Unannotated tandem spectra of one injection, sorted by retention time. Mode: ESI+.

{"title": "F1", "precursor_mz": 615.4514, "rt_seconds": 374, "productMz": [89.060, 133.086, 227.201, 228.204, 597.422, 598.424, 615.451], "relInt": [5, 6, 100, 15, 21, 6, 22]}

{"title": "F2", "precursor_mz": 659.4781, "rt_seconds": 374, "productMz": [89.060, 133.086, 227.201, 228.204, 641.448, 642.450, 659.477], "relInt": [6, 6, 100, 15, 12, 4, 19]}

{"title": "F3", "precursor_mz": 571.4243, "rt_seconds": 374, "productMz": [89.060, 133.086, 227.201, 228.204, 553.396, 554.398, 571.425], "relInt": [4, 5, 100, 16, 16, 5, 10]}

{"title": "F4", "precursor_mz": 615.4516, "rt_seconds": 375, "productMz": [89.060, 133.086, 227.201, 228.204, 597.421, 598.425, 615.451], "relInt": [4, 6, 100, 16, 21, 7, 22]}

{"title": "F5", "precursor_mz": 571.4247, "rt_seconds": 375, "productMz": [89.060, 133.086, 227.201, 228.204, 553.396, 554.398, 571.425], "relInt": [4, 5, 100, 14, 16, 5, 10]}

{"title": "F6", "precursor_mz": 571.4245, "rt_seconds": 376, "productMz": [89.060, 133.086, 227.201, 228.204, 553.395, 554.398, 571.424], "relInt": [4, 5, 100, 16, 22, 7, 13]}

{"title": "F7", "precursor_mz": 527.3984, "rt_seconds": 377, "productMz": [133.086, 227.201, 228.204, 509.368, 510.372, 527.397], "relInt": [4, 100, 15, 17, 6, 6]}

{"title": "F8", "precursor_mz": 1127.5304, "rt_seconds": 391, "productMz": [167.080, 707.377, 767.398, 827.412, 1005.563, 1007.477, 1067.486, 1068.495, 1125.550, 1127.526], "relInt": [8, 8, 12, 9, 7, 25, 13, 7, 36, 100]}

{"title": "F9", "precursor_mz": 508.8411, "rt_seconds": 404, "productMz": [89.062, 133.087, 227.200, 228.208, 255.231, 256.236, 500.338, 506.300, 507.293, 508.841], "relInt": [8, 11, 46, 15, 100, 16, 8, 8, 32, 11]}

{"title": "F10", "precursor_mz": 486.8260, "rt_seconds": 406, "productMz": [89.058, 133.088, 188.104, 211.204, 255.232, 256.235, 315.215, 377.210, 413.266, 485.279], "relInt": [8, 19, 9, 12, 100, 22, 7, 7, 9, 15]}

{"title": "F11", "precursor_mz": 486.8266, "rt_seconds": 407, "productMz": [89.061, 133.086, 210.117, 255.231, 256.235, 305.253, 337.734, 478.316, 485.271, 486.821], "relInt": [9, 14, 7, 100, 10, 8, 7, 8, 24, 8]}

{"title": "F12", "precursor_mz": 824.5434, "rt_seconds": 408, "productMz": [255.234, 256.234, 595.327, 820.590, 821.596, 824.544], "relInt": [4, 3, 3, 3, 2, 100]}

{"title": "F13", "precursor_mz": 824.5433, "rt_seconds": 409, "productMz": [255.234, 256.234, 257.237, 595.334, 820.591, 821.592, 824.543], "relInt": [3, 4, 2, 3, 3, 3, 100]}

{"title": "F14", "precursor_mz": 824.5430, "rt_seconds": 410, "productMz": [89.062, 177.106, 255.230, 256.235, 595.333, 820.587, 821.589, 824.544], "relInt": [1, 1, 5, 4, 2, 3, 2, 100]}

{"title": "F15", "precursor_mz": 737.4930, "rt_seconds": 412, "productMz": [735.487, 737.495], "relInt": [100, 11]}

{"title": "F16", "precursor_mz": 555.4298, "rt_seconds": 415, "productMz": [255.232, 256.235, 537.400, 538.404, 555.427], "relInt": [100, 17, 17, 5, 7]}

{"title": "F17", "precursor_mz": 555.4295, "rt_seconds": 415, "productMz": [133.085, 255.232, 256.235, 537.400, 538.404, 555.430], "relInt": [3, 100, 17, 18, 7, 6]}

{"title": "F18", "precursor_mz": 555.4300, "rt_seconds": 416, "productMz": [255.232, 256.235, 537.400, 538.403, 555.430], "relInt": [100, 18, 16, 4, 7]}

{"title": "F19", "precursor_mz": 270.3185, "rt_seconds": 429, "productMz": [123.116, 203.031, 251.234, 253.159, 268.268, 270.317], "relInt": [17, 8, 6, 5, 6, 100]}

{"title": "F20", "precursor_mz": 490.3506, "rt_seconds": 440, "productMz": [89.057, 129.030, 133.091, 171.140, 175.161, 283.262, 284.268, 397.250, 488.277, 488.312], "relInt": [15, 8, 13, 22, 8, 100, 19, 9, 8, 11]}

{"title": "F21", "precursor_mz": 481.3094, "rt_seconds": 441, "productMz": [89.060, 133.086, 177.113, 221.138, 239.239, 283.264, 284.267, 470.316, 479.339, 481.310], "relInt": [16, 22, 8, 7, 5, 89, 17, 5, 5, 100]}

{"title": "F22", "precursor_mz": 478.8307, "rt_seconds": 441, "productMz": [89.059, 133.085, 166.090, 175.095, 199.113, 210.119, 283.263, 284.264, 401.958, 418.295], "relInt": [14, 12, 5, 5, 6, 7, 100, 23, 5, 5]}

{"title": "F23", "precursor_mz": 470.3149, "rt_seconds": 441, "productMz": [133.084, 166.088, 188.105, 192.980, 283.263, 284.267, 285.266, 467.292, 467.322, 470.320], "relInt": [26, 19, 15, 11, 100, 27, 13, 10, 9, 13]}

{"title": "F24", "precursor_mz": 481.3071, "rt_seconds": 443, "productMz": [85.100, 89.062, 133.086, 177.112, 239.233, 283.265, 284.267, 470.316, 479.327, 481.308], "relInt": [1, 4, 6, 1, 3, 29, 8, 1, 3, 100]}

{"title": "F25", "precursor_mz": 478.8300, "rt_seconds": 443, "productMz": [89.060, 133.087, 177.108, 210.119, 221.136, 239.240, 282.824, 283.263, 284.267, 307.175], "relInt": [16, 26, 12, 9, 7, 21, 10, 100, 34, 7]}

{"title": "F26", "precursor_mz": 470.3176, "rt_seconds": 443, "productMz": [177.113, 210.118, 214.141, 283.262, 284.262, 292.174, 322.214, 420.501, 421.246, 470.322], "relInt": [13, 7, 9, 100, 13, 7, 6, 7, 6, 10]}

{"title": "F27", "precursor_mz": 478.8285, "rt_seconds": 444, "productMz": [89.059, 133.085, 155.095, 199.169, 242.029, 255.228, 255.292, 283.260, 284.270, 470.831], "relInt": [20, 28, 16, 19, 16, 29, 18, 100, 32, 15]}

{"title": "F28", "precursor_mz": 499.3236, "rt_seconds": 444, "productMz": [89.059, 133.088, 177.112, 199.170, 232.130, 283.262, 284.265, 492.830, 497.360, 499.323], "relInt": [6, 6, 5, 10, 5, 36, 11, 6, 7, 100]}

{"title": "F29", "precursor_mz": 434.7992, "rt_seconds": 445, "productMz": [95.087, 97.098, 111.119, 133.084, 144.066, 226.178, 283.265, 306.152, 416.703, 433.293], "relInt": [27, 22, 24, 35, 26, 27, 100, 23, 25, 27]}

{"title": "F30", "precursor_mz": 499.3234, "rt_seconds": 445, "productMz": [149.137, 201.167, 283.233, 283.262, 319.160, 473.204, 496.578, 496.825, 497.330, 499.323], "relInt": [6, 6, 5, 16, 5, 4, 4, 8, 7, 100]}

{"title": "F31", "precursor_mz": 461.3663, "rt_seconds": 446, "productMz": [149.094, 165.088, 283.261, 339.008, 355.780, 427.357, 443.350, 458.339, 459.303, 459.796], "relInt": [100, 13, 16, 7, 6, 11, 28, 8, 54, 18]}

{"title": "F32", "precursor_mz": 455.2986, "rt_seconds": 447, "productMz": [86.063, 98.987, 108.941, 182.913, 222.957, 239.232, 283.264, 292.229, 367.243, 455.300], "relInt": [6, 6, 6, 7, 6, 6, 7, 5, 9, 100]}

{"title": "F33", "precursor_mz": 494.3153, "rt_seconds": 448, "productMz": [89.062, 133.085, 177.110, 255.235, 256.242, 283.263, 284.273, 309.278, 310.285, 494.316], "relInt": [43, 48, 22, 54, 22, 37, 18, 100, 29, 69]}

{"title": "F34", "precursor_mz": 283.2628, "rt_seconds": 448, "productMz": [81.034, 182.041, 190.879, 195.122, 241.885, 259.900, 266.223, 271.979, 283.266], "relInt": [8, 6, 7, 9, 5, 4, 5, 10, 100]}

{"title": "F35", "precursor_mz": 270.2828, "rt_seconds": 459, "productMz": [85.102, 109.097, 211.200, 253.140], "relInt": [100, 54, 42, 42]}

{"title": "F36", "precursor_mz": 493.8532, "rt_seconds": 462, "productMz": [85.100, 87.042, 89.057, 109.100, 123.085, 133.085, 175.135, 232.133, 283.264, 373.221], "relInt": [33, 27, 56, 28, 17, 31, 25, 28, 100, 26]}

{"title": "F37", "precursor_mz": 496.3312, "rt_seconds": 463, "productMz": [113.136, 133.085, 157.115, 207.229, 276.148, 282.824, 283.264, 493.384, 494.566, 496.334], "relInt": [5, 12, 5, 9, 6, 5, 8, 6, 100, 17]}

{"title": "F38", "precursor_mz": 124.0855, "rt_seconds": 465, "productMz": [83.059, 124.086], "relInt": [12, 100]}

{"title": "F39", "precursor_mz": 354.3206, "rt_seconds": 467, "productMz": [114.085, 117.071, 121.092, 208.965, 214.113, 313.293, 313.324, 314.292, 331.303, 332.307], "relInt": [19, 33, 13, 11, 10, 21, 11, 12, 100, 37]}

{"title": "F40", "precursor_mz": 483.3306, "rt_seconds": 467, "productMz": [75.054, 109.102, 163.145, 284.820, 326.783, 373.178, 481.271, 481.351, 481.406, 483.334], "relInt": [5, 4, 6, 5, 4, 5, 8, 100, 6, 23]}

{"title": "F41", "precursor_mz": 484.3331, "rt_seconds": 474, "productMz": [89.058, 133.088, 144.083, 177.115, 267.270, 311.295, 312.298, 351.196, 385.278, 482.273], "relInt": [15, 31, 10, 10, 24, 100, 33, 23, 12, 11]}

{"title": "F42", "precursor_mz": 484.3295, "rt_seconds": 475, "productMz": [97.102, 162.907, 213.065, 227.130, 227.211, 311.297, 312.294, 331.054, 345.178, 481.554], "relInt": [14, 8, 8, 12, 8, 100, 14, 9, 8, 12]}

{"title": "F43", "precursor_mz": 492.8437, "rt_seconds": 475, "productMz": [89.059, 111.121, 113.064, 125.132, 133.087, 177.117, 267.270, 311.295, 312.299, 439.359], "relInt": [13, 4, 4, 4, 8, 11, 5, 100, 27, 4]}

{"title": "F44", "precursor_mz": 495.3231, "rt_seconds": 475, "productMz": [89.059, 124.083, 133.084, 134.095, 155.101, 177.113, 311.294, 312.298, 493.346, 495.325], "relInt": [6, 2, 8, 2, 2, 5, 32, 7, 2, 100]}

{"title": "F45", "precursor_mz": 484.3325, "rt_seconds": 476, "productMz": [89.061, 99.116, 133.085, 267.275, 311.295, 312.299, 313.298, 481.268, 481.323, 481.357], "relInt": [7, 6, 6, 7, 100, 20, 8, 6, 6, 7]}

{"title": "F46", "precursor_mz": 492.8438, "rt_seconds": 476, "productMz": [89.059, 115.079, 124.082, 133.090, 144.108, 177.109, 311.293, 312.302, 352.198, 476.316], "relInt": [34, 7, 8, 13, 7, 7, 100, 33, 7, 8]}

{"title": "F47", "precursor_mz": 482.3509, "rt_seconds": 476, "productMz": [227.208, 232.133, 239.145, 311.293, 312.306, 313.307, 331.975, 463.410, 480.302, 480.542], "relInt": [5, 5, 7, 100, 15, 7, 6, 9, 8, 6]}

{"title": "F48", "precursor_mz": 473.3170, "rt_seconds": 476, "productMz": [89.060, 95.084, 133.085, 174.155, 177.113, 265.165, 311.296, 312.300, 353.220, 471.327], "relInt": [16, 10, 35, 9, 20, 10, 100, 14, 11, 20]}

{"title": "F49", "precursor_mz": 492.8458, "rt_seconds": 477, "productMz": [89.060, 98.982, 133.085, 227.199, 265.156, 270.223, 311.295, 312.296, 377.219, 466.674], "relInt": [13, 8, 24, 15, 9, 9, 100, 42, 8, 10]}

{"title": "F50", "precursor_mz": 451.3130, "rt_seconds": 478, "productMz": [89.059, 133.082, 158.080, 171.139, 177.109, 183.176, 199.127, 311.297, 312.299, 449.351], "relInt": [13, 37, 15, 13, 19, 14, 11, 100, 13, 14]}

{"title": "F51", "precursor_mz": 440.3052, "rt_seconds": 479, "productMz": [81.071, 89.058, 108.967, 111.118, 166.088, 311.291, 343.264, 379.271, 438.242, 438.505], "relInt": [43, 39, 38, 35, 40, 100, 42, 40, 48, 44]}

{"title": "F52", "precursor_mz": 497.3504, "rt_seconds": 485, "productMz": [311.311, 479.401, 494.331, 494.510, 494.566, 494.839, 495.347, 495.525, 495.568, 497.345], "relInt": [2, 2, 2, 2, 28, 2, 3, 2, 19, 100]}

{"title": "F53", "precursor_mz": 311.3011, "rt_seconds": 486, "productMz": [85.102, 88.076, 95.087, 107.088, 116.109, 163.143, 191.108, 268.304, 270.275, 279.098], "relInt": [66, 75, 100, 45, 91, 48, 75, 45, 95, 75]}

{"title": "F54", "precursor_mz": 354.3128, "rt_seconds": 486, "productMz": [77.005, 101.041, 117.055, 196.143, 219.177, 313.295, 331.301, 332.309, 333.297, 354.317], "relInt": [20, 12, 15, 12, 11, 33, 100, 14, 13, 41]}

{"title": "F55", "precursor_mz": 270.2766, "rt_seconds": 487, "productMz": [85.102, 190.900, 205.048, 211.207, 238.258, 268.266, 270.279], "relInt": [22, 8, 9, 8, 15, 11, 100]}

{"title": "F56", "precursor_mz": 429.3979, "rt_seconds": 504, "productMz": [109.102, 118.090, 127.111, 137.096, 165.090, 175.114, 267.274, 393.370, 427.249, 427.304], "relInt": [100, 8, 29, 8, 11, 8, 11, 15, 9, 39]}

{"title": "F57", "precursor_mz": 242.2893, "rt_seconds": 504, "productMz": [85.099, 218.867], "relInt": [100, 41]}

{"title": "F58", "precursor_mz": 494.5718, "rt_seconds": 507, "productMz": [98.983, 116.990, 119.088, 154.093, 177.111, 221.103, 242.270, 268.302, 492.845, 494.566], "relInt": [6, 3, 4, 3, 4, 3, 5, 3, 3, 100]}

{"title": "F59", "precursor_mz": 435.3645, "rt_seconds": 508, "productMz": [98.983, 116.994, 164.088, 164.986, 178.999, 180.005, 197.007, 214.006, 214.983, 433.300], "relInt": [100, 10, 10, 10, 10, 9, 12, 8, 21, 29]}

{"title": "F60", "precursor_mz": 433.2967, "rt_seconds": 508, "productMz": [90.977, 98.984, 178.998, 181.984, 194.985, 197.011, 214.004, 267.170, 431.346, 433.300], "relInt": [9, 100, 14, 8, 10, 12, 8, 9, 8, 66]}

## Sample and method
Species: Homo sapiens
Acquired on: maXis
Study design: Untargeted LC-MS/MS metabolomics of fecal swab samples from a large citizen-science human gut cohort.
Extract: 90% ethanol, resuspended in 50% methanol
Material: feces
Project: AmericanGut3K dataset
Repository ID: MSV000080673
